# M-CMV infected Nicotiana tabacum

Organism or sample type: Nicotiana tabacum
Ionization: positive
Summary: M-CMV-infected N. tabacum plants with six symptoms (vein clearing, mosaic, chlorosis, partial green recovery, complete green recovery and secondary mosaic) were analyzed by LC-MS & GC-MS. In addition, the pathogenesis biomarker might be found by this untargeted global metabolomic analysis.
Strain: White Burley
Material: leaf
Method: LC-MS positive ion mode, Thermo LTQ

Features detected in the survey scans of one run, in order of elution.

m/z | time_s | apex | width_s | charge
329.6 | 344 | 1.1e4 | 2 | -
357.5 | 344 | 4.1e4 | 2 | 1
745.8 | 344 | 3.2e4 | 3 | 1
568.0 | 344 | 2.7e4 | 1 | -
317.4 | 344 | 1.8e4 | 4 | -
890.8 | 344 | 1.7e4 | 11 | 1
568.9 | 344 | 1.7e4 | 3 | -
288.6 | 344 | 1.6e4 | 5 | -
927.8 | 344 | 1.1e4 | 5 | -
834.4 | 344 | 3.7e4 | 9 | 1
817.7 | 344 | 2.5e4 | 6 | -
803.9 | 344 | 2.0e4 | 3 | -
914.9 | 344 | 1.4e4 | 3 | -
874.8 | 344 | 1.2e4 | 8 | -
971.6 | 344 | 1.1e4 | 6 | -
924.8 | 344 | 1.0e4 | 2 | -
838.9 | 345 | 4.9e4 | 4 | -
832.2 | 345 | 4.4e4 | 2 | -
975.9 | 345 | 3.8e4 | 4 | 1
827.7 | 345 | 3.4e4 | 4 | 1
905.8 | 345 | 2.4e4 | 5 | -
932.9 | 345 | 1.5e4 | 4 | -
448.3 | 345 | 1.4e4 | 4 | -
970.7 | 345 | 1.0e4 | 3 | -
739.9 | 345 | 1.0e4 | 5 | -
893.8 | 345 | 2.8e4 | 9 | -
993.9 | 345 | 1.7e4 | 8 | -
846.7 | 345 | 1.1e4 | 2 | -
634.9 | 346 | 4.7e4 | 3 | -
415.5 | 346 | 1.1e4 | 4 | -
483.5 | 346 | 1.0e4 | 4 | -
634.3 | 346 | 4.5e4 | 3 | -
816.4 | 346 | 3.5e4 | 5 | -
633.6 | 346 | 3.4e4 | 2 | -
948.4 | 346 | 2.3e4 | 2 | -
981.0 | 346 | 2.2e4 | 5 | -
748.7 | 346 | 1.9e4 | 2 | -
818.7 | 346 | 1.9e4 | 6 | -
968.4 | 346 | 1.6e4 | 2 | -
820.0 | 346 | 1.6e4 | 4 | -
679.3 | 346 | 1.5e4 | 3 | -
746.6 | 346 | 1.4e4 | 2 | -
845.6 | 346 | 1.2e4 | 3 | -
754.3 | 346 | 1.1e4 | 4 | -
689.3 | 346 | 1.1e4 | 5 | -
416.4 | 346 | 1.1e4 | 2 | -
790.7 | 346 | 1.1e4 | 7 | -
750.9 | 347 | 4.8e4 | 2 | 1
489.1 | 347 | 4.5e4 | 2 | -
761.9 | 347 | 2.7e4 | 5 | 1
369.4 | 347 | 2.6e4 | 2 | -
551.5 | 347 | 2.4e4 | 4 | 1
749.8 | 347 | 2.1e4 | 4 | -
913.9 | 347 | 1.9e4 | 8 | -
999.1 | 347 | 1.9e4 | 3 | -
613.6 | 347 | 1.7e4 | 6 | -
295.4 | 347 | 1.5e4 | 6 | -
743.8 | 347 | 1.5e4 | 2 | -
569.6 | 347 | 1.5e4 | 4 | -
625.5 | 347 | 1.3e4 | 4 | -
740.6 | 347 | 1.3e4 | 4 | -
915.6 | 347 | 1.1e4 | 2 | -
889.8 | 347 | 3.3e4 | 10 | -
706.9 | 347 | 2.0e4 | 8 | -
816.9 | 347 | 1.8e4 | 1 | -
760.8 | 347 | 1.4e4 | 8 | -
362.8 | 347 | 1.3e4 | 5 | -
792.7 | 347 | 1.2e4 | 5 | -
841.9 | 347 | 1.2e4 | 14 | -
946.6 | 347 | 1.1e4 | 3 | -
663.8 | 347 | 1.1e4 | 4 | -
614.4 | 347 | 2.7e4 | 8 | 1
584.5 | 347 | 2.1e4 | 4 | -
977.7 | 347 | 2.1e4 | 4 | -
954.3 | 347 | 2.0e4 | 3 | 1
952.5 | 347 | 1.7e4 | 3 | -
919.8 | 347 | 1.6e4 | 2 | -
822.6 | 347 | 1.5e4 | 5 | 1
672.6 | 347 | 1.3e4 | 3 | 1
951.2 | 347 | 1.3e4 | 4 | -
431.0 | 347 | 1.2e4 | 4 | -
639.6 | 347 | 1.0e4 | 6 | -
860.1 | 347 | 1.0e4 | 4 | -
774.5 | 348 | 2.6e4 | 3 | -
821.8 | 348 | 1.7e4 | 13 | -
624.6 | 348 | 1.7e4 | 5 | -
836.6 | 348 | 1.7e4 | 8 | -
239.3 | 348 | 1.2e4 | 12 | -
878.5 | 348 | 1.1e4 | 3 | -
400.3 | 348 | 1.0e4 | 4 | -
270.5 | 348 | 1.0e4 | 5 | -
973.8 | 348 | 2.7e4 | 3 | 1
979.9 | 348 | 2.4e4 | 5 | -
629.8 | 348 | 1.8e4 | 2 | -
880.8 | 348 | 1.7e4 | 11 | -
883.8 | 348 | 1.6e4 | 2 | -
982.0 | 348 | 1.2e4 | 3 | -
969.8 | 348 | 1.1e4 | 12 | -
211.2 | 348 | 1.0e4 | 5 | -
848.9 | 349 | 2.8e4 | 10 | -
871.1 | 349 | 2.7e4 | 8 | -
340.5 | 349 | 1.9e4 | 3 | -
585.4 | 349 | 1.6e4 | 5 | -
917.2 | 349 | 1.4e4 | 4 | -
925.6 | 349 | 1.2e4 | 3 | 1
619.8 | 349 | 1.2e4 | 5 | -
308.3 | 349 | 1.1e4 | 3 | -
847.9 | 349 | 1.0e4 | 3 | -
862.8 | 349 | 2.0e4 | 7 | -
846.5 | 349 | 1.6e4 | 6 | -
996.6 | 349 | 1.4e4 | 5 | 1
597.7 | 349 | 1.3e4 | 2 | -
609.7 | 349 | 1.2e4 | 4 | -
928.5 | 349 | 1.1e4 | 3 | -
374.3 | 350 | 4.3e4 | 3 | 1
379.4 | 350 | 4.1e4 | 3 | 1
524.6 | 350 | 4.0e4 | 2 | 1
95.7 | 350 | 3.6e4 | 6 | -
906.7 | 350 | 2.4e4 | 9 | -
862.0 | 350 | 1.8e4 | 3 | -
309.4 | 350 | 1.7e4 | 14 | -
834.7 | 350 | 1.6e4 | 4 | -
867.9 | 350 | 1.2e4 | 5 | -
923.5 | 350 | 1.1e4 | 4 | -
97.9 | 350 | 1.0e4 | 13 | -
164.2 | 350 | 2.1e4 | 10 | -
850.0 | 350 | 2.0e4 | 6 | -
912.8 | 350 | 1.6e4 | 8 | -
684.7 | 350 | 1.5e4 | 3 | -
303.5 | 350 | 1.3e4 | 5 | -
878.7 | 350 | 1.2e4 | 4 | -
284.5 | 350 | 2.6e4 | 2 | -
826.6 | 350 | 2.2e4 | 8 | -
937.7 | 350 | 1.9e4 | 4 | 1
820.9 | 350 | 1.5e4 | 7 | -
611.5 | 350 | 1.1e4 | 4 | -
101.1 | 350 | 1.1e4 | 12 | -
587.7 | 351 | 1.9e4 | 3 | -
714.6 | 351 | 1.5e4 | 5 | -
851.9 | 351 | 1.3e4 | 5 | -
228.4 | 351 | 5.9e4 | 2 | 1
408.3 | 351 | 4.5e4 | 3 | 1
936.9 | 351 | 3.6e4 | 6 | 1
244.2 | 351 | 1.6e4 | 2 | -
829.8 | 351 | 1.3e4 | 6 | -
364.5 | 351 | 1.2e4 | 3 | -
360.3 | 352 | 3.1e4 | 4 | 1
930.7 | 352 | 2.0e4 | 10 | -
366.6 | 352 | 1.2e4 | 3 | -
469.6 | 352 | 3.3e4 | 3 | 1
807.8 | 352 | 1.9e4 | 6 | -
171.2 | 352 | 1.4e4 | 15 | -
952.8 | 352 | 1.3e4 | 5 | 1
671.7 | 352 | 1.3e4 | 2 | 1
440.3 | 352 | 1.2e4 | 2 | -
287.2 | 352 | 1.1e4 | 12 | -
749.3 | 352 | 1.0e4 | 4 | -
322.5 | 353 | 3.5e4 | 2 | -
769.7 | 353 | 2.2e4 | 4 | -
923.9 | 353 | 1.5e4 | 4 | 1
825.9 | 353 | 1.1e4 | 7 | -
861.7 | 353 | 2.0e4 | 8 | -
929.8 | 353 | 1.6e4 | 6 | -
869.8 | 353 | 1.2e4 | 8 | -
852.8 | 353 | 1.0e4 | 4 | 1
367.4 | 354 | 5.8e4 | 2 | 1
770.5 | 354 | 4.1e4 | 4 | -
362.3 | 354 | 4.0e4 | 3 | 1
816.0 | 354 | 2.6e4 | 6 | -
300.4 | 354 | 1.8e4 | 2 | -
931.7 | 354 | 1.8e4 | 13 | -
952.1 | 354 | 1.5e4 | 6 | -
951.2 | 354 | 1.2e4 | 2 | -
799.2 | 354 | 1.2e4 | 4 | -
785.9 | 354 | 4.7e4 | 7 | -
641.9 | 354 | 4.0e4 | 2 | -
838.9 | 354 | 3.7e4 | 4 | 1
816.6 | 354 | 2.5e4 | 6 | -
788.8 | 354 | 2.3e4 | 8 | -
905.8 | 354 | 2.3e4 | 11 | -
943.9 | 354 | 2.0e4 | 5 | 1
740.6 | 354 | 1.9e4 | 3 | -
359.7 | 354 | 1.6e4 | 4 | -
819.8 | 354 | 1.6e4 | 7 | -
122.9 | 354 | 1.5e4 | 6 | -
835.6 | 354 | 1.5e4 | 10 | -
209.2 | 354 | 1.4e4 | 10 | -
948.9 | 354 | 1.3e4 | 6 | -
883.5 | 354 | 1.2e4 | 8 | -
431.5 | 354 | 4.2e4 | 2 | -
636.5 | 354 | 2.7e4 | 5 | 1
919.1 | 354 | 2.1e4 | 3 | 1
881.7 | 354 | 2.1e4 | 11 | 1
895.8 | 354 | 1.2e4 | 4 | -
997.4 | 354 | 1.1e4 | 5 | -
124.1 | 354 | 1.1e4 | 13 | -
721.6 | 355 | 1.6e4 | 4 | -
850.8 | 355 | 1.5e4 | 2 | -
568.0 | 356 | 5.6e4 | 3 | -
653.6 | 356 | 4.3e4 | 2 | 1
598.8 | 356 | 3.9e4 | 3 | -
159.0 | 356 | 3.4e4 | 12 | -
638.5 | 356 | 2.0e4 | 4 | -
432.4 | 356 | 1.5e4 | 4 | 1
567.0 | 356 | 1.4e4 | 3 | -
437.6 | 356 | 1.3e4 | 4 | -
122.3 | 356 | 1.3e4 | 4 | -
632.4 | 356 | 1.2e4 | 2 | -
631.4 | 356 | 1.1e4 | 3 | -
621.5 | 356 | 2.1e4 | 2 | 1
643.7 | 356 | 1.7e4 | 2 | 1
639.5 | 356 | 1.6e4 | 2 | 1
295.0 | 356 | 1.6e4 | 12 | -
104.1 | 356 | 1.5e4 | 6 | -
689.7 | 356 | 1.1e4 | 4 | -
975.7 | 357 | 1.9e4 | 4 | -
954.7 | 357 | 1.6e4 | 7 | -
823.7 | 357 | 1.4e4 | 6 | -
704.9 | 357 | 1.4e4 | 3 | -
978.3 | 357 | 1.3e4 | 3 | -
862.1 | 357 | 1.3e4 | 5 | -
922.9 | 357 | 1.0e4 | 5 | -
207.2 | 357 | 1.0e4 | 12 | -
803.9 | 357 | 5.5e4 | 6 | -
685.7 | 357 | 3.2e4 | 3 | 1
967.8 | 357 | 1.9e4 | 4 | -
902.8 | 357 | 1.4e4 | 7 | -
971.0 | 357 | 1.3e4 | 3 | -
996.1 | 357 | 1.1e4 | 6 | -
645.7 | 357 | 1.1e4 | 3 | 1
987.5 | 357 | 1.1e4 | 2 | -
897.8 | 357 | 1.0e4 | 7 | -
805.9 | 358 | 5.0e4 | 7 | -
455.6 | 358 | 4.2e4 | 2 | 1
939.0 | 358 | 2.4e4 | 2 | -
876.6 | 358 | 2.2e4 | 3 | 1
907.0 | 358 | 1.8e4 | 7 | -
983.9 | 358 | 1.4e4 | 6 | -
882.5 | 358 | 1.1e4 | 3 | -
680.3 | 358 | 6.0e4 | 3 | -
681.3 | 358 | 4.5e4 | 3 | 1
90.9 | 358 | 3.7e4 | 12 | -
933.5 | 358 | 2.7e4 | 6 | -
369.3 | 358 | 2.2e4 | 3 | -
210.2 | 358 | 2.1e4 | 16 | -
375.4 | 358 | 1.7e4 | 3 | -
879.7 | 358 | 1.7e4 | 11 | -
815.7 | 358 | 1.4e4 | 3 | -
450.3 | 358 | 1.3e4 | 3 | -
744.6 | 358 | 1.3e4 | 3 | 1
623.6 | 358 | 1.3e4 | 4 | -
818.0 | 358 | 1.2e4 | 3 | -
836.9 | 358 | 1.1e4 | 2 | -
925.8 | 358 | 1.0e4 | 9 | -
949.6 | 358 | 1.0e4 | 4 | -
764.7 | 358 | 1.0e4 | 3 | -
961.8 | 358 | 6.1e4 | 3 | 1
306.5 | 358 | 5.5e4 | 2 | 1
377.2 | 358 | 2.1e4 | 3 | -
789.8 | 358 | 2.1e4 | 4 | -
683.8 | 358 | 1.9e4 | 7 | 1
579.9 | 358 | 1.8e4 | 4 | -
341.5 | 358 | 1.7e4 | 2 | -
667.6 | 358 | 1.7e4 | 4 | 1
924.4 | 358 | 1.2e4 | 2 | -
947.4 | 358 | 1.1e4 | 3 | -
946.2 | 358 | 1.0e4 | 3 | -
166.1 | 358 | 1.0e4 | 6 | -
864.5 | 359 | 1.5e4 | 2 | -
865.3 | 359 | 5.2e4 | 3 | 1
956.3 | 359 | 3.1e4 | 4 | 1
200.3 | 359 | 2.1e4 | 10 | -
956.6 | 360 | 3.8e4 | 4 | 1
926.9 | 360 | 1.0e4 | 13 | -
558.0 | 360 | 1.0e4 | 4 | -
310.5 | 360 | 5.0e4 | 2 | 1
774.9 | 360 | 2.7e4 | 4 | -
682.7 | 360 | 2.4e4 | 5 | -
335.5 | 360 | 1.6e4 | 2 | 1
344.2 | 360 | 1.5e4 | 2 | -
758.2 | 360 | 1.1e4 | 4 | -
413.5 | 360 | 5.9e4 | 2 | 1
407.6 | 360 | 1.2e4 | 2 | -
642.1 | 361 | 2.3e4 | 2 | -
393.4 | 361 | 3.0e4 | 2 | -
887.6 | 361 | 1.5e4 | 2 | -
681.6 | 361 | 1.1e4 | 3 | -
696.7 | 362 | 4.4e4 | 3 | 1
705.9 | 362 | 2.9e4 | 5 | -
659.1 | 362 | 2.8e4 | 2 | -
866.7 | 362 | 2.5e4 | 3 | -
371.4 | 362 | 2.5e4 | 2 | -
591.6 | 362 | 1.8e4 | 4 | -
732.8 | 362 | 1.6e4 | 4 | -
394.7 | 362 | 1.4e4 | 2 | -
963.8 | 362 | 1.3e4 | 5 | -
433.3 | 362 | 1.0e4 | 4 | -
397.4 | 362 | 2.9e4 | 2 | -
552.0 | 362 | 2.3e4 | 3 | 1
511.3 | 362 | 1.9e4 | 2 | -
812.2 | 362 | 1.6e4 | 2 | -
765.8 | 362 | 1.4e4 | 7 | -
648.4 | 362 | 1.3e4 | 4 | -
867.1 | 362 | 1.3e4 | 3 | -
828.9 | 362 | 1.2e4 | 2 | -
768.4 | 362 | 1.2e4 | 2 | -
750.2 | 362 | 1.1e4 | 2 | -
882.3 | 362 | 1.1e4 | 3 | -
843.4 | 362 | 1.0e4 | 4 | -
736.1 | 362 | 2.5e4 | 2 | -
841.5 | 362 | 2.1e4 | 4 | -
537.5 | 362 | 2.1e4 | 2 | 1
920.8 | 362 | 1.5e4 | 5 | -
719.9 | 362 | 1.4e4 | 5 | -
808.9 | 362 | 1.4e4 | 3 | -
324.4 | 362 | 1.3e4 | 3 | -
444.5 | 362 | 1.2e4 | 3 | -
976.8 | 362 | 1.1e4 | 8 | -
443.5 | 363 | 2.3e4 | 4 | -
517.0 | 363 | 1.4e4 | 3 | -
445.5 | 363 | 1.2e4 | 4 | -
532.4 | 363 | 1.2e4 | 2 | -
944.4 | 363 | 1.1e4 | 5 | -
608.6 | 363 | 2.9e4 | 3 | -
607.7 | 364 | 3.2e4 | 3 | -
303.5 | 364 | 2.7e4 | 4 | -
999.3 | 364 | 1.0e4 | 3 | -
609.9 | 364 | 2.1e4 | 5 | -
898.2 | 364 | 1.7e4 | 4 | -
839.7 | 364 | 1.6e4 | 4 | -
641.7 | 364 | 1.5e4 | 4 | -
878.4 | 364 | 1.4e4 | 5 | -
893.8 | 364 | 1.4e4 | 4 | -
855.8 | 364 | 1.4e4 | 4 | -
463.4 | 364 | 1.3e4 | 3 | 1
837.6 | 364 | 1.2e4 | 3 | -
927.2 | 364 | 1.2e4 | 2 | 1
639.6 | 364 | 1.1e4 | 3 | -
931.7 | 365 | 2.5e4 | 3 | -
636.2 | 365 | 2.3e4 | 2 | -
817.6 | 365 | 2.3e4 | 3 | -
358.6 | 365 | 2.2e4 | 2 | -
617.8 | 365 | 2.1e4 | 3 | -
903.9 | 365 | 2.0e4 | 4 | -
865.8 | 365 | 1.9e4 | 5 | -
847.7 | 365 | 1.5e4 | 3 | -
977.8 | 365 | 1.5e4 | 5 | 1
869.4 | 365 | 1.4e4 | 5 | -
852.7 | 365 | 1.4e4 | 5 | -
640.5 | 365 | 1.2e4 | 3 | -
149.0 | 365 | 1.2e4 | 3 | -
298.6 | 365 | 1.2e4 | 3 | -
387.5 | 365 | 1.0e4 | 3 | -
782.6 | 365 | 3.0e4 | 4 | 1
909.8 | 365 | 2.5e4 | 5 | -
634.5 | 365 | 2.3e4 | 2 | -
864.5 | 365 | 2.2e4 | 4 | -
88.1 | 365 | 2.2e4 | 4 | -
997.1 | 365 | 2.2e4 | 3 | 1
849.9 | 365 | 2.1e4 | 3 | 1
955.7 | 365 | 2.0e4 | 4 | -
981.4 | 365 | 2.0e4 | 2 | -
848.8 | 365 | 1.9e4 | 3 | -
888.8 | 365 | 1.9e4 | 5 | -
462.2 | 365 | 1.9e4 | 3 | -
706.9 | 365 | 1.8e4 | 2 | -
911.7 | 365 | 1.7e4 | 3 | -
896.8 | 365 | 1.6e4 | 4 | -
971.1 | 365 | 1.5e4 | 4 | -
209.2 | 365 | 1.5e4 | 3 | -
432.4 | 365 | 1.3e4 | 4 | -
821.7 | 365 | 1.3e4 | 2 | -
216.5 | 365 | 1.3e4 | 3 | -
165.1 | 365 | 1.2e4 | 5 | -
760.0 | 365 | 1.2e4 | 3 | -
946.5 | 365 | 1.2e4 | 4 | -
627.7 | 365 | 1.2e4 | 3 | -
642.6 | 365 | 1.1e4 | 5 | -
759.5 | 365 | 1.0e4 | 5 | -
764.8 | 365 | 1.0e4 | 6 | -
761.0 | 365 | 1.0e4 | 3 | -
922.6 | 365 | 1.0e4 | 3 | -
873.8 | 365 | 1.0e4 | 5 | 1
842.6 | 365 | 1.0e4 | 3 | 1
671.9 | 365 | 1.0e4 | 2 | -
898.8 | 365 | 1.0e4 | 3 | -
885.7 | 365 | 4.9e4 | 6 | -
935.8 | 365 | 4.6e4 | 2 | 1
918.0 | 365 | 2.2e4 | 4 | 1
930.1 | 365 | 2.0e4 | 3 | -
862.1 | 365 | 2.0e4 | 3 | -
925.9 | 365 | 1.9e4 | 3 | -
951.8 | 365 | 1.8e4 | 3 | 1
202.2 | 365 | 1.8e4 | 3 | -
780.0 | 365 | 1.7e4 | 2 | -
980.9 | 365 | 1.7e4 | 3 | -
924.9 | 365 | 1.6e4 | 4 | -
747.8 | 365 | 1.6e4 | 2 | 1
983.9 | 365 | 1.5e4 | 3 | -
820.7 | 365 | 1.4e4 | 5 | -
